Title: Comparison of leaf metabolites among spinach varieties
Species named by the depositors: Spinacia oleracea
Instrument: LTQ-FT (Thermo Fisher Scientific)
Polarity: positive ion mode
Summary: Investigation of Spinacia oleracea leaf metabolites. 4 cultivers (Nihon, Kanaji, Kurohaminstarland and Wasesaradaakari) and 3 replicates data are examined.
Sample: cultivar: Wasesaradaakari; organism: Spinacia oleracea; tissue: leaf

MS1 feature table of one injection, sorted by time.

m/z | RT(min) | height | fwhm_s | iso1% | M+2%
553.595 | 32.43 | 7.5e3 | 22 | - | -
810.948 | 32.43 | 4.8e3 | 24 | - | -
992.552 | 32.46 | 2.6e4 | 33 | - | -
1240.687 | 32.54 | 1.1e4 | 42 | - | -
316.284 | 32.57 | 1.9e4 | 7 | - | -
381.035 | 32.57 | 1.4e4 | 69 | - | -
811.403 | 32.57 | 1.1e4 | 31 | - | -
992.901 | 32.57 | 8.5e3 | 42 | - | -
188.019 | 32.57 | 7.9e3 | 39 | - | -
992.702 | 32.57 | 7.3e3 | 52 | - | -
143.118 | 32.57 | 6.9e3 | 96 | - | -
993.303 | 32.57 | 6.1e3 | 45 | - | -
667.128 | 32.61 | 1.8e4 | 9 | - | -
1241.442 | 32.61 | 1.0e4 | 26 | - | -
993.180 | 32.61 | 6.4e3 | 30 | - | -
993.555 | 32.65 | 3.8e4 | 50 | - | -
224.185 | 32.65 | 1.4e4 | 57 | - | -
359.076 | 32.65 | 8.3e3 | 64 | - | -
839.498 | 32.65 | 8.0e3 | 38 | - | -
1118.659 | 32.65 | 4.0e3 | 29 | - | -
142.097 | 32.72 | 2.0e4 | 9 | - | -
666.368 | 32.72 | 2.0e4 | 9 | - | -
993.130 | 32.72 | 1.3e4 | 18 | - | -
551.351 | 32.72 | 9.1e3 | 92 | - | -
993.955 | 32.76 | 1.2e4 | 33 | - | -
993.756 | 32.80 | 2.4e4 | 43 | - | -
1240.938 | 32.80 | 1.8e4 | 16 | - | -
810.432 | 32.80 | 9.9e3 | 44 | - | -
249.206 | 32.83 | 1.3e4 | 33 | - | -
810.399 | 32.87 | 1.9e4 | 18 | - | -
142.097 | 32.91 | 2.0e4 | 20 | - | -
188.019 | 32.91 | 8.7e3 | 26 | - | -
521.092 | 32.91 | 8.1e3 | 31 | - | -
681.143 | 32.95 | 2.9e4 | 11 | - | -
609.264 | 32.95 | 1.3e4 | 26 | 40 | -
379.038 | 32.98 | 2.8e4 | 35 | - | -
470.357 | 32.98 | 1.9e4 | 116 | - | -
540.600 | 32.98 | 3.8e3 | 24 | 133 | -
812.418 | 33.02 | 7.6e3 | 17 | - | -
394.318 | 33.05 | 8.4e3 | 25 | - | -
741.524 | 33.05 | 6.2e3 | 17 | - | -
266.232 | 33.12 | 3.0e4 | 27 | - | -
304.641 | 33.12 | 9.4e3 | 85 | - | -
612.207 | 33.19 | 1.8e4 | 42 | - | -
188.019 | 33.19 | 9.0e3 | 16 | - | -
553.595 | 33.19 | 8.2e3 | 66 | - | -
469.353 | 33.23 | 3.9e4 | 42 | - | -
236.184 | 33.23 | 3.1e4 | 13 | - | -
1103.701 | 33.23 | 7.5e3 | 42 | - | -
394.323 | 33.23 | 6.6e3 | 12 | - | -
361.091 | 33.23 | 5.8e3 | 20 | - | -
142.097 | 33.27 | 1.8e4 | 33 | - | -
382.029 | 33.30 | 1.2e4 | 143 | - | -
464.421 | 33.33 | 2.0e4 | 10 | - | -
381.035 | 33.33 | 1.2e4 | 20 | - | -
249.206 | 33.33 | 1.2e4 | 22 | - | -
189.017 | 33.33 | 6.9e3 | 60 | - | -
379.038 | 33.36 | 3.2e4 | 18 | - | -
521.092 | 33.36 | 6.0e3 | 31 | - | -
198.185 | 33.39 | 7.5e3 | 29 | - | -
1132.734 | 33.43 | 8.3e3 | 6 | - | -
551.351 | 33.43 | 6.4e3 | 22 | - | -
811.437 | 33.46 | 4.5e3 | 16 | - | -
609.261 | 33.50 | 1.4e4 | 47 | - | -
394.331 | 33.50 | 7.3e3 | 12 | - | -
189.017 | 33.50 | 5.2e3 | 11 | - | -
992.809 | 33.50 | 3.3e3 | 14 | - | -
224.185 | 33.53 | 1.3e4 | 75 | - | -
1140.653 | 33.53 | 8.8e3 | 55 | - | -
188.019 | 33.53 | 7.7e3 | 32 | - | -
280.248 | 33.53 | 7.3e3 | 24 | - | -
839.369 | 33.61 | 1.4e4 | 24 | - | -
235.165 | 33.61 | 9.5e3 | 27 | - | -
469.353 | 33.67 | 3.6e4 | 18 | - | -
856.395 | 33.67 | 1.3e4 | 20 | - | -
142.097 | 33.71 | 2.0e4 | 18 | - | -
782.569 | 33.74 | 7.4e3 | 73 | - | -
236.184 | 33.77 | 2.9e4 | 22 | - | -
188.020 | 33.80 | 6.1e3 | 15 | - | -
381.035 | 33.83 | 1.0e4 | 12 | - | -
361.091 | 33.83 | 8.5e3 | 14 | - | -
842.417 | 33.90 | 2.3e4 | 15 | 41 | -
810.433 | 33.90 | 8.8e3 | 29 | 77 | -
380.023 | 33.90 | 5.6e3 | 80 | - | -
825.390 | 33.94 | 3.4e4 | 17 | 50 | -
1005.074 | 33.94 | 1.4e4 | 41 | - | -
715.554 | 33.94 | 8.3e3 | 71 | - | -
812.419 | 33.98 | 7.6e3 | 63 | - | -
188.019 | 34.01 | 7.5e3 | 26 | - | -
143.118 | 34.01 | 7.4e3 | 48 | - | -
304.645 | 34.01 | 4.2e3 | 25 | - | -
1004.071 | 34.05 | 3.8e4 | 56 | - | -
469.353 | 34.05 | 3.8e4 | 35 | - | -
236.184 | 34.05 | 3.5e4 | 11 | - | -
714.550 | 34.05 | 1.4e4 | 95 | - | -
249.206 | 34.05 | 1.4e4 | 35 | - | -
599.409 | 34.05 | 1.1e4 | 38 | - | -
856.523 | 34.05 | 8.9e3 | 99 | - | -
142.097 | 34.08 | 2.8e4 | 24 | - | -
394.302 | 34.08 | 1.1e4 | 15 | - | -
